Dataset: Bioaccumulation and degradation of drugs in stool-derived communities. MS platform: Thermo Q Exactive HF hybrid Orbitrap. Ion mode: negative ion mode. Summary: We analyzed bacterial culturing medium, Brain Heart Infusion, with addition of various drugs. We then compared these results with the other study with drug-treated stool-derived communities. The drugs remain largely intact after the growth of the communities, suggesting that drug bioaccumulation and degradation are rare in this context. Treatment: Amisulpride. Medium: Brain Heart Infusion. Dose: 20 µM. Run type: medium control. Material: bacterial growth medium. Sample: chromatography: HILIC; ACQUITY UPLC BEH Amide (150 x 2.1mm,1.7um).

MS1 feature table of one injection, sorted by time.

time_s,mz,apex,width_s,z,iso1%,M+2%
32,253.002,3.4e5,2,-,-,-
32,391.035,2.9e5,2,-,-,-
32,292.119,2.3e5,5,-,-,-
32,322.177,1.9e5,5,-,-,-
32,241.119,1.7e5,6,-,-,-
32,179.071,1.7e5,4,-,-,-
32,272.114,1.7e5,3,-,-,-
32,196.097,1.5e5,6,-,-,-
32,79.956,1.4e5,2,-,-,-
32,211.108,1.3e5,8,-,-,-
32,255.135,1.3e5,3,-,-,-
32,354.240,8.1e5,4,1,21,-
32,129.018,7.9e5,1,-,-,-
32,255.171,6.3e5,4,1,17,-
32,110.024,5.3e5,2,-,-,-
32,224.093,5.3e5,6,-,-,-
32,152.035,4.7e5,2,-,-,-
32,177.040,4.3e5,5,-,-,-
32,174.059,4.1e5,7,-,-,-
32,230.996,3.8e5,3,-,-,-
32,93.034,3.7e5,4,-,-,-
32,254.103,2.6e5,4,-,-,-
32,396.214,2.4e5,3,-,-,-
32,216.088,2.2e5,5,-,-,-
32,289.156,2.0e5,7,-,-,-
32,223.109,1.9e5,5,-,-,-
32,388.224,1.8e5,3,-,-,-
32,232.065,1.7e5,4,-,-,-
32,464.163,1.6e5,2,-,-,-
32,114.092,1.5e5,6,-,-,-
33,238.108,1.3e6,5,-,-,-
33,283.130,4.3e5,4,-,-,-
33,166.050,3.3e5,6,-,-,-
33,512.148,3.2e5,2,-,-,-
33,383.202,3.0e5,6,-,-,-
33,253.119,2.9e5,4,-,-,-
33,358.166,2.9e5,3,-,-,-
33,297.146,2.8e5,4,-,-,-
33,269.114,2.6e5,6,-,-,-
33,232.101,2.4e5,5,-,-,-
33,182.045,2.1e5,3,-,-,-
33,271.999,2.0e5,3,-,-,-
33,202.929,2.0e5,2,-,-,-
33,242.103,1.8e5,6,-,-,-
33,123.056,1.8e5,3,-,-,-
33,302.140,1.7e5,4,-,-,-
33,157.067,1.7e5,2,-,-,-
33,203.128,1.6e5,3,-,-,-
33,227.104,1.5e5,3,-,-,-
33,99.925,1.5e5,5,-,-,-
33,167.931,1.4e5,3,-,-,-
33,230.140,1.3e5,4,-,-,-
33,319.166,1.3e5,7,-,-,-
33,191.090,1.2e5,4,-,-,-
33,124.040,3.9e5,5,-,-,-
33,355.128,3.7e5,3,-,-,-
33,188.897,3.6e5,3,-,-,-
33,299.919,3.1e5,6,-,-,-
33,190.894,3.1e5,2,-,-,-
33,340.224,3.0e5,4,-,-,-
33,329.234,2.8e5,3,-,-,-
33,299.198,2.3e5,3,-,-,-
33,274.108,2.0e5,3,-,-,-
33,188.986,1.8e5,5,-,-,-
33,139.006,1.5e5,3,-,-,-
33,204.066,1.5e5,2,-,-,-
33,271.130,9.4e5,6,1,13,28
33,126.019,7.8e5,2,-,-,-
33,242.013,7.6e5,3,-,-,-
33,173.081,5.9e5,3,-,-,-
33,330.135,5.9e5,2,-,-,-
33,309.146,3.4e5,4,-,-,-
33,71.013,2.9e5,4,-,-,-
33,143.071,2.5e5,4,-,-,-
33,252.948,2.2e5,3,-,-,-
33,219.089,2.1e5,6,-,-,-
33,385.160,1.9e5,4,-,-,-
33,109.040,1.8e5,6,-,-,-
33,396.250,1.7e5,3,-,-,-
33,208.061,1.7e5,6,-,-,-
33,272.170,1.7e5,6,-,-,-
33,266.016,1.6e5,3,-,-,-
33,278.103,1.5e5,6,-,-,-
33,205.009,1.4e5,16,-,-,-
33,399.176,1.3e5,4,-,-,-
33,278.140,1.3e5,8,-,-,-
34,95.024,8.9e5,3,-,-,-
34,285.182,8.8e5,4,1,15,-
34,167.034,7.5e5,4,-,-,-
34,182.009,6.6e5,5,-,-,-
34,250.108,6.5e5,4,-,-,-
34,273.088,3.3e5,6,-,-,-
34,138.019,3.1e5,3,-,-,-
34,113.006,2.8e5,11,-,-,-
34,241.156,2.5e5,7,-,-,-
34,321.146,2.5e5,2,-,-,-
34,329.172,1.9e5,6,-,-,-
34,309.125,1.8e5,2,-,-,-
34,352.188,1.5e5,4,-,-,-
34,271.109,1.4e5,5,-,-,-
34,217.072,1.3e5,5,-,-,-
34,239.104,1.3e5,6,-,-,-
34,245.093,1.3e5,3,-,-,-
34,153.030,8.4e5,2,-,-,-
34,275.140,4.6e5,3,-,-,-
34,257.984,2.7e5,4,-,-,-
34,249.007,1.7e5,2,-,-,-
34,315.099,1.5e5,5,-,-,-
34,437.291,1.4e5,3,-,-,-
35,216.980,4.7e5,5,-,-,-
35,185.042,4.2e5,4,-,-,-
35,205.073,3.9e5,5,-,-,-
35,264.018,1.7e5,12,-,-,-
35,71.049,1.5e5,3,-,-,-
35,271.167,9.4e5,6,-,-,-
35,159.066,5.1e5,4,-,-,-
35,317.172,3.1e5,5,-,-,-
35,207.051,2.7e5,4,-,-,-
35,147.044,2.4e5,5,-,-,-
35,143.051,2.3e5,3,-,-,-
35,199.978,2.1e5,4,-,-,-
35,245.007,1.6e5,3,-,-,-
35,179.046,1.4e5,5,-,-,-
35,258.098,1.3e5,4,-,-,-
36,260.970,9.6e5,3,-,-,-
36,229.033,9.2e5,2,-,-,-
36,257.114,7.6e5,6,1,13,-
36,244.029,3.6e5,3,-,-,-
36,279.109,3.4e5,3,-,-,-
36,202.072,3.1e5,5,-,-,-
36,301.974,2.7e5,3,-,-,-
36,345.080,2.6e5,2,-,-,-
36,333.028,2.6e5,3,-,-,-
36,199.072,2.5e5,3,-,-,-
36,274.093,2.4e5,6,-,-,-
36,108.045,2.2e5,6,-,-,-
36,168.066,2.0e5,7,-,-,-
36,184.043,1.9e5,6,-,-,-
36,341.111,1.9e5,6,-,-,-
36,334.151,1.8e5,3,-,-,-
36,290.161,1.6e5,3,-,-,-
36,305.151,1.5e5,6,-,-,-
36,295.130,1.5e5,6,-,-,-
36,220.081,1.3e5,5,-,-,-
36,157.011,1.3e5,3,-,-,-
36,382.199,1.5e6,6,-,-,-
36,186.023,1.2e6,4,1,7,5
36,220.098,7.7e5,6,1,15,-
36,323.099,7.4e5,2,-,-,-
36,255.129,6.3e5,4,-,-,-
36,230.082,5.3e5,7,-,-,-
36,123.019,2.2e5,4,-,-,-
36,249.153,2.0e5,4,-,-,-
36,250.942,1.7e5,2,-,-,-
36,224.056,1.6e5,6,-,-,-
36,197.022,1.4e5,3,-,-,-
36,289.974,1.3e5,2,-,-,-
36,363.157,1.3e5,5,-,-,-
36,142.032,1.4e6,5,-,-,-
36,305.114,1.2e6,6,1,22,-
36,228.033,5.8e5,7,-,-,-
36,295.085,4.0e5,3,-,-,-
36,198.077,3.7e5,7,-,-,-
36,283.166,2.6e5,6,-,-,-
36,262.109,2.5e5,7,-,-,-
36,140.071,1.6e5,8,-,-,-
36,175.097,1.4e5,4,-,-,-
36,303.138,1.4e5,5,-,-,-
36,326.209,1.4e5,8,-,-,-
36,209.082,1.3e5,8,-,-,-
36,528.255,1.3e5,3,-,-,-
37,257.151,1.2e6,7,1,12,-
37,202.964,5.0e5,3,-,-,-
37,180.981,4.7e5,8,-,-,-
37,303.156,4.6e5,5,-,-,-
37,206.997,3.6e5,4,-,-,-
37,171.027,3.5e5,3,-,-,-
37,451.293,3.1e5,6,-,-,-
37,204.070,3.0e5,3,-,-,-
37,245.097,2.4e5,5,-,-,-
37,241.029,2.3e5,5,-,-,-
37,339.156,2.3e5,6,-,-,-
37,180.030,2.1e5,5,-,-,-
37,216.124,2.0e5,9,-,-,-
37,185.962,1.8e5,3,-,-,-
37,286.091,1.6e5,5,-,-,-
37,286.141,1.3e5,6,-,-,-
37,307.130,1.3e5,6,-,-,-
37,187.061,1.3e5,5,-,-,-
37,125.024,3.8e5,5,-,-,-
37,128.071,2.5e5,6,-,-,-
37,212.038,2.3e5,5,-,-,-
37,345.203,1.6e5,3,-,-,-
37,371.144,1.5e5,5,-,-,-
37,111.957,1.5e5,6,-,-,-
37,236.830,1.3e5,3,-,-,-
38,288.109,2.4e5,3,-,-,-
38,240.085,2.2e5,5,-,-,-
38,318.028,1.7e5,3,-,-,-
38,139.051,8.2e5,4,-,-,-
